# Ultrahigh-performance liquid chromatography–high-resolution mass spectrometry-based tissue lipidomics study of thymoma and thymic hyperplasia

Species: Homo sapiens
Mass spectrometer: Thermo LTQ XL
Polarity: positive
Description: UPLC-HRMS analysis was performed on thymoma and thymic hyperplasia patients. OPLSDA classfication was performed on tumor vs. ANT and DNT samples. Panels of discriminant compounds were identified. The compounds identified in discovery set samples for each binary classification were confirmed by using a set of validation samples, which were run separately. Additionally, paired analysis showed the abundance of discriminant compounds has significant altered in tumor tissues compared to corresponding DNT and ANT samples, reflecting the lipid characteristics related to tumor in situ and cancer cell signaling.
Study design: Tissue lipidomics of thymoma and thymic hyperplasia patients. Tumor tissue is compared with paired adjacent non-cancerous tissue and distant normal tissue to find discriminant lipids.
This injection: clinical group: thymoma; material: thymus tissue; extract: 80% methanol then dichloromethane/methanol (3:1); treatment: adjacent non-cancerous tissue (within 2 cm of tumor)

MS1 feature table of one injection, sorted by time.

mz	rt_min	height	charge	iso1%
488.391	1.26	8.6e3	-	-
438.238	1.26	6.7e3	-	-
803.051	1.26	6.4e3	-	-
532.225	1.26	6.4e3	-	-
472.355	1.26	6.1e3	-	-
623.528	1.26	5.4e3	-	-
636.457	1.26	5.3e3	-	-
773.512	1.26	3.6e3	-	-
618.180	1.26	3.1e3	-	-
580.358	1.28	2.6e4	1	24
458.304	1.28	1.6e4	1	25
502.350	1.28	1.1e4	-	-
805.538	1.28	9.9e3	-	-
664.415	1.28	9.4e3	-	-
408.366	1.28	8.8e3	-	-
530.382	1.28	8.3e3	-	-
693.478	1.28	7.4e3	-	-
674.437	1.28	6.4e3	-	-
680.410	1.28	6.2e3	-	-
822.580	1.28	5.0e3	-	-
829.539	1.28	3.8e3	-	-
413.266	1.28	3.7e3	-	-
682.463	1.28	3.2e3	-	-
917.782	1.29	2.5e4	1	54
585.530	1.29	5.2e3	-	-
666.465	1.29	3.9e3	-	-
411.251	1.29	3.7e3	-	-
599.421	1.29	3.5e3	-	-
606.375	1.29	3.0e3	-	-
508.338	1.31	5.2e4	1	19
304.260	1.31	3.4e4	-	-
682.517	1.31	1.8e4	1	50
746.493	1.31	1.1e4	1	54
838.540	1.31	9.7e3	-	-
349.182	1.31	7.3e3	-	-
634.534	1.31	7.1e3	-	-
393.207	1.31	5.5e3	-	-
437.191	1.31	5.4e3	-	-
787.527	1.31	5.4e3	-	-
696.504	1.31	5.3e3	-	-
906.567	1.31	5.1e3	1	56
770.496	1.31	4.7e3	-	-
313.273	1.31	4.5e3	-	-
815.560	1.31	3.9e3	-	-
469.233	1.31	3.8e3	-	-
365.156	1.31	3.5e3	-	-
662.472	1.31	3.4e3	-	-
122.080	1.31	3.1e3	-	-
244.190	1.33	6.0e4	1	5
685.517	1.33	5.4e4	1	32
348.310	1.33	4.4e4	1	14
228.195	1.33	4.3e4	1	6
686.571	1.33	3.8e4	1	33
353.265	1.33	2.5e4	-	-
415.235	1.33	1.4e4	1	30
707.499	1.33	1.4e4	1	51
966.786	1.33	1.3e4	1	66
688.452	1.33	1.1e4	1	39
690.529	1.33	1.1e4	-	-
408.307	1.33	1.1e4	-	-
830.551	1.33	1.1e4	-	-
340.393	1.33	1.0e4	-	-
331.283	1.33	9.3e3	-	-
828.535	1.33	8.9e3	-	-
196.812	1.33	8.8e3	-	-
802.518	1.33	8.2e3	-	-
105.042	1.33	7.8e3	-	-
612.553	1.33	7.2e3	-	-
535.225	1.33	7.0e3	-	-
386.325	1.33	6.9e3	-	-
305.156	1.33	5.9e3	-	-
406.327	1.33	5.1e3	-	-
282.287	1.33	4.9e3	-	-
690.429	1.33	4.1e3	-	-
409.181	1.33	3.7e3	-	-
294.278	1.33	3.6e3	-	-
1198.020	1.33	3.5e3	-	-
636.383	1.33	3.2e3	-	-
704.498	1.33	3.2e3	-	-
872.560	1.33	3.1e3	-	-
968.567	1.33	3.0e3	-	-
920.685	1.33	3.0e3	-	-
664.452	1.34	5.4e4	1	26
401.246	1.34	5.0e4	1	14
431.383	1.34	3.7e4	1	18
714.602	1.34	2.8e4	1	38
461.303	1.34	2.5e4	1	20
685.574	1.34	8.6e3	-	-
364.341	1.34	8.6e3	-	-
474.319	1.34	6.4e3	-	-
447.251	1.34	5.9e3	-	-
534.353	1.34	5.3e3	-	-
890.571	1.34	4.8e3	-	-
902.123	1.34	4.4e3	-	-
622.368	1.34	4.2e3	-	-
714.481	1.34	3.6e3	-	-
370.293	1.34	3.3e3	-	-
713.605	1.36	6.0e3	-	-
720.478	1.36	4.9e3	-	-
879.608	1.36	4.8e3	2	81
592.416	1.36	4.1e3	3	83
607.092	1.36	4.0e3	3	85
876.656	1.36	3.8e3	1	53
864.518	1.36	3.6e3	-	-
708.475	1.36	3.5e3	-	-
532.382	1.36	3.2e3	-	-
608.390	1.38	1.1e4	1	25
426.311	1.38	7.6e3	-	-
428.326	1.38	4.8e3	-	-
488.371	1.39	1.6e4	1	34
690.467	1.39	1.1e4	-	-
857.595	1.39	6.5e3	2	76
320.315	1.39	5.9e3	-	-
430.406	1.39	4.7e3	-	-
563.065	1.39	4.6e3	-	-
577.741	1.39	4.5e3	3	101
888.556	1.39	4.1e3	-	-
198.704	1.39	3.8e3	-	-
474.356	1.39	3.8e3	-	-
442.329	1.39	3.6e3	-	-
786.524	1.41	1.4e4	-	-
691.475	1.41	8.6e3	2	69
803.523	1.41	5.1e3	-	-
836.083	1.41	4.3e3	2	76
832.631	1.41	4.0e3	-	-
316.308	1.41	3.6e3	-	-
180.080	1.41	3.3e3	-	-
741.477	1.41	3.1e3	-	-
284.206	1.43	2.5e4	-	-
470.360	1.43	1.1e4	1	27
425.303	1.43	6.7e3	-	-
788.604	1.43	4.0e3	-	-
646.405	1.43	4.0e3	-	-
905.551	1.43	3.9e3	-	-
628.193	1.45	5.9e4	1	36
656.223	1.45	2.1e4	1	49
813.569	1.45	8.1e3	2	105
701.985	1.45	5.8e3	2	62
548.391	1.45	5.7e3	3	114
533.715	1.45	4.9e3	3	79
171.991	1.45	3.8e3	-	-
920.544	1.45	3.7e3	-	-
812.538	1.45	3.7e3	-	-
714.495	1.45	3.2e3	2	78
678.970	1.46	3.7e4	1	12
328.232	1.46	1.4e4	-	-
669.463	1.46	1.4e4	2	59
792.059	1.46	8.5e3	-	-
510.389	1.46	7.0e3	-	-
558.434	1.46	6.8e3	-	-
174.160	1.48	6.9e4	-	-
744.579	1.48	4.7e3	-	-
670.466	1.48	3.5e3	-	-
356.278	1.48	3.4e3	-	-
240.180	1.50	2.1e4	-	-
769.543	1.50	1.2e4	2	84
904.548	1.50	8.1e3	-	-
560.476	1.50	7.8e3	1	47
519.041	1.50	3.2e3	3	112
517.426	1.50	3.0e3	-	-
656.455	1.52	2.7e4	2	60
466.327	1.52	7.6e3	1	28
726.520	1.52	4.9e3	-	-
146.173	1.52	3.2e3	-	-
647.450	1.53	2.0e4	2	60
852.592	1.53	1.6e4	1	44
747.531	1.53	1.5e4	2	88
700.554	1.53	5.6e3	-	-
198.705	1.53	4.0e3	-	-
649.465	1.53	3.9e3	2	87
725.518	1.55	1.9e4	2	70
704.483	1.55	9.0e3	1	43
477.346	1.55	6.6e3	-	-
524.428	1.55	3.8e3	-	-
634.442	1.57	1.2e4	2	57
196.810	1.57	5.6e3	-	-
858.581	1.57	5.1e3	-	-
874.577	1.57	4.8e3	-	-
166.086	1.57	3.2e3	-	-
167.012	1.59	5.5e4	-	-
703.504	1.59	2.2e4	2	64
636.420	1.59	9.1e3	1	35
656.527	1.59	5.3e3	1	33
950.555	1.59	3.6e3	-	-
856.565	1.59	3.3e3	1	47
625.437	1.61	2.6e4	2	54
834.582	1.61	1.6e4	1	58
627.452	1.61	4.7e3	2	79
902.532	1.61	4.6e3	-	-
586.490	1.61	4.1e3	-	-
681.492	1.63	2.5e4	2	73
486.356	1.63	1.9e4	1	26
612.501	1.63	5.3e3	-	-
412.283	1.63	5.1e3	-	-
367.225	1.63	3.7e3	-	-
324.216	1.64	2.1e4	-	-
850.577	1.64	7.3e3	1	60
196.812	1.64	5.4e3	-	-
659.479	1.66	2.4e4	2	54
605.439	1.66	9.5e3	2	46
